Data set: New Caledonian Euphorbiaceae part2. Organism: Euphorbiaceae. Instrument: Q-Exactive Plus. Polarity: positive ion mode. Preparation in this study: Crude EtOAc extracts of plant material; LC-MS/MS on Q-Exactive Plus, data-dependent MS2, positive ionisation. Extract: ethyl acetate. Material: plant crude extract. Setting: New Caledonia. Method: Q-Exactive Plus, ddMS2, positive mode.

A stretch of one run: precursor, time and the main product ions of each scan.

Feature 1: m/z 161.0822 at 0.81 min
above 30% of base peak: 93.045, 120.056, 121.064, 161.082. 5-30%: 54.035, 67.030, 68.050, 79.030, 92.050, 95.061, 96.045, 105.070, 119.061, 134.071.

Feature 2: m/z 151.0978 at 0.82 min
above 30% of base peak: 110.071, 111.079, 151.098. 5-30%: 67.030, 68.033, 68.050, 69.045, 82.065, 83.061, 84.056, 109.076, 124.087, 134.071, 135.104.

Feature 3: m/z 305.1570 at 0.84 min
above 30% of base peak: 61.011, 228.928, 246.939, 305.157. 5-30%: 62.019, 150.951, 197.909, 211.872, 212.897, 223.872, 230.908, 253.882, 263.941, 271.894.

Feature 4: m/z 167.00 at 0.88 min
above 30% of base peak: 79.022, 134.920, 142.967, 157.011. 5-30%: 61.011, 62.019, 78.014, 90.948, 114.986, 139.000, 141.016, 143.967, 150.951, 152.930.

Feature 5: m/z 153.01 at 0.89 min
above 30% of base peak: 79.022, 101.014, 109.011, 123.008. 5-30%: 61.011, 63.007, 70.942, 71.930, 72.938, 111.969, 114.003, 130.966, 141.016, 148.977.

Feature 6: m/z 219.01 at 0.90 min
above 30% of base peak: 134.956, 150.951, 157.011, 159.007, 192.962. 5-30%: 61.011, 63.007, 152.967, 158.014, 168.962, 174.952, 178.946, 196.957, 219.010.

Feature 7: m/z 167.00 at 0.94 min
above 30% of base peak: 79.022, 134.920, 142.967, 157.011. 5-30%: 61.011, 71.930, 78.014, 90.948, 116.909, 120.081, 139.000, 141.016, 143.967, 152.930.

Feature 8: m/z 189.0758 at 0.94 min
above 30% of base peak: 69.034, 87.044. 5-30%: 79.022, 129.055, 144.947, 146.974, 147.065. below 5%: 61.029.

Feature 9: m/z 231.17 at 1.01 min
above 30% of base peak: 114.091. 5-30%: 85.980, 131.118, 213.160, 214.144. below 5%: 55.055, 101.060, 115.095.

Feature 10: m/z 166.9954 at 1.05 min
above 30% of base peak: 134.920, 142.967, 157.011. 5-30%: 61.011, 78.014, 79.022, 88.953, 90.948, 116.909, 139.000, 141.016, 143.967, 152.930, 166.995.

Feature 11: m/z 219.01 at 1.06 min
above 30% of base peak: 157.011, 159.006, 192.962. 5-30%: 61.011, 134.956, 150.951, 152.966, 158.014, 219.010. below 5%: 63.007, 140.996, 158.953, 178.946, 201.000.

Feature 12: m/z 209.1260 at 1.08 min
above 30% of base peak: 185.928, 203.938, 209.126. 5-30%: 79.022, 81.070, 134.920, 167.954, 184.969, 185.963, 186.929. below 5%: 95.086, 167.917.

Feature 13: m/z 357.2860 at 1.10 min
above 30% of base peak: 114.092, 227.175, 244.202, 340.259, 357.286. 5-30%: 96.081, 113.107, 131.118, 209.164, 226.191, 228.179, 322.249, 339.275.

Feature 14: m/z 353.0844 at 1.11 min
above 30% of base peak: 185.042. 5-30%: 79.022, 191.031, 353.082. below 5%: 62.920, 100.133, 179.797.

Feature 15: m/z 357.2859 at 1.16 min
above 30% of base peak: 114.091, 227.176, 244.202, 340.258, 357.286. 5-30%: 61.011, 96.081, 131.118, 209.164, 226.191, 268.883, 278.871, 304.708, 339.273.

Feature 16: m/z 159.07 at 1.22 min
above 30% of base peak: 55.935, 106.992, 125.003, 128.951, 135.945. 5-30%: 57.034, 72.938, 88.969, 90.948, 97.008, 107.951, 114.972, 146.961, 153.956.

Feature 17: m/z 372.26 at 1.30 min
above 30% of base peak: 89.060, 294.955. 5-30%: 74.967, 77.998, 114.092, 133.086, 223.890, 249.097, 305.008, 333.243. below 5%: 79.022.

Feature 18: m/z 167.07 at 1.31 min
above 30% of base peak: 134.920, 157.011, 167.070. 5-30%: 61.011, 79.022, 88.953, 90.948, 107.086, 116.909, 139.000, 141.016, 142.967, 143.967, 152.930.

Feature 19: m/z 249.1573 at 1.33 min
above 30% of base peak: 249.157. 5-30%: 121.029, 170.914, 183.023, 188.925, 227.012, 245.024. below 5%: 163.976, 168.917, 173.039, 181.986, 199.018, 201.034, 226.954.

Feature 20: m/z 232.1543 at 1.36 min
above 30% of base peak: 114.091. 5-30%: 55.055, 101.060, 132.102, 214.144. below 5%: 96.081, 115.076, 115.095.

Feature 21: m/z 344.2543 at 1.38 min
above 30% of base peak: 114.092, 227.175. 5-30%: 96.081, 131.118, 228.159, 244.202, 326.243, 327.226. below 5%: 89.060.

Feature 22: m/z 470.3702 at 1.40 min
above 30% of base peak: 114.091, 209.165, 227.175, 244.202, 322.248, 340.259, 357.286, 470.370. 5-30%: 96.081, 131.118, 226.191, 228.160, 452.359, 453.343.

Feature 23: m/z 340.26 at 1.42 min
above 30% of base peak: 96.081, 113.108, 114.092, 209.165, 227.175, 322.248, 340.259. 5-30%: 69.071, 210.169, 226.191, 228.159. below 5%: 79.055, 97.065, 115.076.

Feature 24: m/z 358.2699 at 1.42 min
above 30% of base peak: 114.092, 227.175, 228.159. 5-30%: 96.081, 132.102, 209.165, 245.186, 340.259, 341.243, 358.270. below 5%: 115.095, 131.118, 229.162, 322.249.

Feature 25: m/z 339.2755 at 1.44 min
above 30% of base peak: 114.092, 339.275. 5-30%: 96.081, 209.165, 227.175. below 5%: 69.071, 113.107, 131.118, 226.192, 322.249.

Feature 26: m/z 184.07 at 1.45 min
above 30% of base peak: 125.060, 153.055, 154.062. 5-30%: 110.036, 169.049, 170.057. below 5%: 139.039, 141.055.

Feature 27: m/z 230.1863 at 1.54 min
above 30% of base peak: 72.056, 162.124, 230.186. 5-30%: 64.019, 69.070, 84.081, 102.092, 120.102, 126.102, 127.087, 140.118, 144.113. below 5%: 64.015, 163.127.

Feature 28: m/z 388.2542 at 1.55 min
above 30% of base peak: 89.060. 5-30%: 114.092, 133.086.

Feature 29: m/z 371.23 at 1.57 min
above 30% of base peak: 89.060, 114.092, 227.175. 5-30%: 131.117, 133.086, 228.159.

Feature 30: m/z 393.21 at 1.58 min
above 30% of base peak: 393.209. 5-30%: 149.023, 150.027, 273.028. below 5%: 65.907, 71.086, 100.899, 191.807, 266.184, 290.073, 291.037, 295.352, 333.035, 383.692.
